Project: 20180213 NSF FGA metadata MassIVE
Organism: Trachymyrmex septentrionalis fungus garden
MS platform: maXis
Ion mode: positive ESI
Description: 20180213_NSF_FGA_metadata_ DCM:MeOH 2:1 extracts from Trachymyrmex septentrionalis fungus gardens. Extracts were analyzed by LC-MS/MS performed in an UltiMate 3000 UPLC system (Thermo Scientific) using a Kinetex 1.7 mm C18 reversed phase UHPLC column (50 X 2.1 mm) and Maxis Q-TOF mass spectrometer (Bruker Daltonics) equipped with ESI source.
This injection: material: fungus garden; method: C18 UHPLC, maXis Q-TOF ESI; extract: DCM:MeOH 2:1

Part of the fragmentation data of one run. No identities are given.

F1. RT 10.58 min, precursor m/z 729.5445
[150.137:7]
[164.007:8]
[175.141:10]
[185.044:10]
[195.006:16]
[225.034:9]
[287.010:8]
[305.209:8]
[307.151:9]
[319.215:11]
[335.193:8]
[433.307:74]
[434.302:19]
[435.302:8]
[538.498:7]
[650.998:10]
[685.438:100]
[686.440:55]
[687.451:7]
[711.531:14]
[727.554:10]
[729.544:55]

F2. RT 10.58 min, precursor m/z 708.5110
[255.222:15]
[278.017:15]
[313.204:18]
[439.332:13]
[468.350:13]
[485.380:15]
[495.267:100]
[496.270:13]
[551.336:89]
[552.337:50]
[607.384:53]
[607.603:14]
[609.401:14]
[650.570:13]
[654.608:18]
[663.459:46]
[664.448:16]
[665.471:15]
[671.423:13]
[687.134:21]
[706.525:20]
[706.600:58]

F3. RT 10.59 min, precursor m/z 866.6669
[120.963:6]
[153.055:6]
[196.979:4]
[209.110:4]
[245.113:5]
[291.158:4]
[293.978:4]
[296.144:4]
[459.214:4]
[533.258:4]
[538.231:4]
[565.335:3]
[573.238:3]
[592.267:10]
[592.489:6]
[593.219:7]
[593.276:29]
[593.354:4]
[697.552:4]
[786.709:4]
[850.700:4]
[866.672:100]

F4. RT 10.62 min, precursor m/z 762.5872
[189.085:15]
[221.132:16]
[234.157:20]
[300.102:18]
[327.141:13]
[336.219:37]
[418.258:16]
[423.179:15]
[477.415:14]
[494.347:28]
[495.349:19]
[495.376:14]
[536.452:17]
[591.494:15]
[605.461:16]
[606.467:43]
[650.455:40]
[651.472:19]
[660.507:15]
[694.622:28]
[725.000:15]
[762.578:100]

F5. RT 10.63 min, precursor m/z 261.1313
[172.986:83]
[188.131:100]
[201.142:80]
[245.152:98]

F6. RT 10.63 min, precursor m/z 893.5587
[261.139:6]
[289.135:6]
[313.021:5]
[319.149:5]
[482.239:5]
[539.240:100]
[540.245:29]
[541.240:11]
[542.264:9]
[583.233:9]
[614.241:9]
[614.282:5]
[615.264:19]
[616.255:20]
[617.289:7]
[717.615:5]
[726.959:5]
[770.041:5]
[790.975:6]
[793.933:6]
[891.623:7]
[893.561:47]

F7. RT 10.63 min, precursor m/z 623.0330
[164.954:18]
[185.946:11]
[212.914:15]
[270.932:12]
[304.982:13]
[309.960:11]
[351.946:11]
[391.975:14]
[393.972:19]
[413.971:16]
[415.970:22]
[455.990:49]
[475.995:39]
[477.988:66]
[478.996:12]
[540.003:98]
[541.004:13]
[558.014:33]
[579.424:12]
[619.616:10]
[620.463:14]
[623.029:100]

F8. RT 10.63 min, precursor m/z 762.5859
[101.074:9]
[186.081:10]
[189.012:8]
[235.125:9]
[250.151:11]
[280.154:8]
[355.240:9]
[368.200:8]
[448.338:9]
[449.347:9]
[492.331:9]
[494.358:12]
[504.384:10]
[520.347:9]
[604.457:8]
[606.463:12]
[650.458:9]
[651.447:10]
[671.371:11]
[694.600:10]
[759.556:9]
[762.580:100]

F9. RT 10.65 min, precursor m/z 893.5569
[216.916:5]
[227.027:4]
[229.085:12]
[239.917:7]
[253.144:4]
[280.265:5]
[283.245:4]
[341.175:6]
[366.964:4]
[423.222:8]
[478.136:4]
[539.244:100]
[540.244:30]
[597.496:4]
[615.256:15]
[616.256:25]
[685.420:4]
[811.991:5]
[853.623:7]
[871.090:6]
[890.645:5]
[893.545:26]

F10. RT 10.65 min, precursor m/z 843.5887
[186.136:27]
[214.159:26]
[280.294:23]
[336.120:26]
[345.213:22]
[415.205:26]
[465.557:20]
[504.320:20]
[633.022:20]
[664.643:30]
[665.615:32]
[682.642:29]
[683.623:21]
[683.669:23]
[693.497:20]
[704.551:20]
[731.047:30]
[802.987:29]
[819.468:21]
[840.598:23]
[841.633:20]
[843.600:100]

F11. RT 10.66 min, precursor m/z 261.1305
[106.046:11]
[115.966:18]
[128.960:17]
[131.070:14]
[151.114:9]
[165.090:13]
[170.998:14]
[177.147:17]
[184.094:13]
[193.010:9]
[194.862:12]
[261.130:100]

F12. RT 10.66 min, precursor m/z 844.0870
[151.144:11]
[293.070:13]
[298.271:8]
[373.198:8]
[398.380:13]
[415.224:9]
[458.961:8]
[569.447:10]
[619.500:8]
[636.641:8]
[639.457:13]
[639.594:10]
[646.624:12]
[664.623:14]
[682.609:9]
[705.619:8]
[798.968:8]
[840.580:19]
[841.182:9]
[841.596:8]
[842.066:10]
[844.096:100]

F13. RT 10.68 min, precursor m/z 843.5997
[186.013:9]
[204.085:11]
[273.175:9]
[298.268:11]
[369.149:10]
[384.186:11]
[555.055:11]
[611.024:8]
[615.496:13]
[625.454:19]
[631.413:14]
[657.481:12]
[664.642:14]
[682.633:10]
[759.579:12]
[762.563:9]
[787.047:12]
[801.281:8]
[839.641:11]
[841.518:9]
[841.583:18]
[843.601:100]

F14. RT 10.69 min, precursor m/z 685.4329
[316.199:15]
[337.283:13]
[384.088:10]
[396.045:10]
[401.223:11]
[427.232:8]
[489.351:8]
[502.427:11]
[564.890:9]
[577.375:8]
[615.414:7]
[615.498:50]
[616.441:11]
[616.500:55]
[621.968:9]
[645.502:9]
[670.538:9]
[682.725:8]
[683.013:10]
[683.390:9]
[683.557:7]
[685.436:100]

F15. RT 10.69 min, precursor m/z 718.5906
[124.938:9]
[161.138:15]
[195.004:37]
[232.156:14]
[267.207:11]
[307.153:10]
[333.254:10]
[349.199:11]
[365.013:13]
[401.198:14]
[514.192:12]
[545.472:10]
[573.453:13]
[585.418:11]
[606.429:14]
[609.365:13]
[630.569:10]
[633.532:12]
[648.518:15]
[656.459:10]
[714.938:10]
[718.581:100]

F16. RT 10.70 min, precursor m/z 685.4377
[168.914:14]
[251.923:14]
[262.159:11]
[287.078:11]
[322.184:14]
[329.083:13]
[339.291:11]
[341.185:12]
[408.459:14]
[409.271:12]
[427.229:29]
[451.068:16]
[481.213:15]
[533.345:12]
[615.492:45]
[617.492:36]
[617.527:21]
[621.341:15]
[679.450:12]
[682.258:19]
[683.606:11]
[685.439:100]

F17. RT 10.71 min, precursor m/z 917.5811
[187.105:20]
[215.137:18]
[291.094:24]
[293.082:15]
[369.136:15]
[391.282:25]
[480.289:19]
[521.270:20]
[526.410:17]
[563.255:17]
[579.260:35]
[608.251:15]
[639.267:85]
[640.274:37]
[641.240:15]
[677.295:16]
[847.087:17]
[886.571:21]
[887.573:22]
[914.678:36]
[915.635:27]
[917.585:100]

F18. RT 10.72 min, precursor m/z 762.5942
[278.132:10]
[306.140:21]
[318.207:9]
[325.146:11]
[349.233:29]
[351.277:9]
[364.224:9]
[367.218:9]
[432.297:11]
[433.300:51]
[434.311:22]
[435.308:8]
[492.309:17]
[494.337:22]
[538.322:14]
[605.441:11]
[606.473:15]
[607.516:8]
[650.460:32]
[759.559:19]
[760.527:20]
[762.586:100]

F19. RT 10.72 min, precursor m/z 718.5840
[156.986:24]
[195.001:100]
[195.986:30]
[211.089:35]
[217.108:43]
[290.167:34]
[335.216:25]
[345.173:37]
[358.025:28]
[398.364:29]
[431.236:35]
[460.325:31]
[464.288:26]
[476.359:29]
[523.423:38]
[524.467:30]
[547.475:25]
[575.527:26]
[606.480:32]
[610.002:36]
[650.341:27]
[716.706:29]

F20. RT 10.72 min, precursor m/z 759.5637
[195.005:33]
[263.212:21]
[280.135:21]
[306.137:25]
[334.128:27]
[349.233:33]
[350.236:29]
[351.028:28]
[433.305:80]
[434.286:28]
[435.333:22]
[464.252:21]
[494.355:26]
[650.454:36]
[651.472:21]
[690.634:24]
[691.619:31]
[691.657:28]
[744.555:21]
[756.486:30]
[757.538:19]
[759.559:100]

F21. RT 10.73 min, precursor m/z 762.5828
[246.153:6]
[278.142:7]
[306.136:11]
[320.193:8]
[334.124:14]
[349.230:12]
[433.311:14]
[434.311:13]
[446.237:7]
[464.271:7]
[494.348:7]
[513.426:7]
[538.333:7]
[539.343:9]
[607.480:9]
[650.472:22]
[651.475:12]
[691.611:11]
[693.218:6]
[759.574:21]
[760.567:14]
[762.587:100]

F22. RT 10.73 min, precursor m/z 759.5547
[159.146:18]
[184.101:19]
[226.953:17]
[306.138:19]
[308.152:21]
[336.225:22]
[341.226:20]
[349.231:84]
[374.280:17]
[433.259:18]
[433.305:100]
[434.303:44]
[492.335:24]
[538.345:28]
[576.387:21]
[650.454:37]
[650.497:46]
[651.453:24]
[691.636:17]
[741.523:20]
[756.972:16]
[759.547:71]

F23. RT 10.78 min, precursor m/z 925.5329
[119.086:19]
[277.102:19]
[306.174:17]
[528.181:19]
[532.252:21]
[542.216:16]
[551.248:26]
[568.249:28]
[569.205:22]
[569.953:21]
[588.178:15]
[628.270:37]
[658.275:32]
[668.459:20]
[725.515:21]
[862.454:18]
[867.580:18]
[910.527:15]
[921.700:23]
[923.154:20]
[923.625:29]
[925.541:100]

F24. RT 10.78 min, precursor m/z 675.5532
[140.978:11]
[173.080:10]
[201.078:10]
[211.151:8]
[215.040:12]
[253.108:10]
[265.197:9]
[279.151:7]
[353.176:9]
[353.253:10]
[377.007:7]
[377.260:10]
[446.338:10]
[539.409:8]
[578.522:8]
[613.989:9]
[631.403:13]
[631.588:12]
[637.427:9]
[673.559:13]
[673.615:9]
[675.553:100]

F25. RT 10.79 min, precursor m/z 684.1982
[149.043:31]
[167.052:25]
[221.081:53]
[223.064:15]
[225.044:68]
[239.091:49]
[261.229:21]
[281.051:44]
[284.997:17]
[341.018:100]
[355.068:35]
[359.032:58]
[360.029:35]
[361.023:24]
[415.032:17]
[418.996:26]
[429.093:38]
[430.091:21]
[475.000:16]
[489.032:18]
[681.264:19]
[684.193:15]

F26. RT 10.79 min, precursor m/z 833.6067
[193.086:10]
[198.987:8]
[221.085:8]
[265.070:8]
[267.085:19]
[299.067:9]
[349.200:8]
[354.951:9]
[355.061:11]
[357.069:11]
[360.027:9]
[391.287:10]
[527.174:8]
[719.472:13]
[767.472:10]
[797.596:8]
[830.140:8]
[831.443:8]
[831.580:31]
[831.629:28]
[831.721:10]
[833.606:100]

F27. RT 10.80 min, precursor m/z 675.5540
[217.113:9]
[220.102:10]
[265.187:15]
[268.965:6]
[296.996:8]
[411.024:7]
[469.068:9]
[486.169:8]
[553.291:7]
[595.520:8]
[604.509:5]
[615.406:6]
[631.407:5]
[634.469:6]
[641.392:8]
[643.382:7]
[653.423:7]
[656.464:9]
[662.269:8]
[667.676:10]
[673.535:8]
[675.549:100]

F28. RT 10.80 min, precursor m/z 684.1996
[149.043:34]
[221.079:28]
[225.046:41]
[226.042:14]
[239.099:21]
[240.094:14]
[266.987:24]
[268.000:15]
[281.051:19]
[285.014:12]
[286.009:17]
[299.059:32]
[341.011:100]
[342.028:19]
[355.070:67]
[358.964:12]
[359.028:80]
[360.020:22]
[429.086:53]
[430.089:27]
[431.087:13]
[682.288:17]

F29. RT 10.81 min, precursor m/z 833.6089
[115.114:7]
[133.061:6]
[197.119:6]
[267.081:11]
[267.207:5]
[285.092:33]
[307.222:6]
[342.035:6]
[355.256:5]
[356.088:5]
[357.066:6]
[385.304:6]
[536.189:5]
[537.183:5]
[550.331:5]
[661.461:12]
[768.501:6]
[773.570:10]
[831.120:6]
[831.547:7]
[831.612:27]
[833.607:100]

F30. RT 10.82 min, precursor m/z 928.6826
[255.940:12]
[344.186:16]
[362.150:12]
[428.982:13]
[489.324:11]
[540.348:11]
[542.222:25]
[583.256:14]
[627.279:9]
[628.234:11]
[697.295:10]
[779.478:12]
[797.628:15]
[812.334:9]
[871.200:9]
[880.583:14]
[925.551:45]
[926.520:13]
[926.561:12]
[926.661:25]
[926.710:9]
[928.683:100]
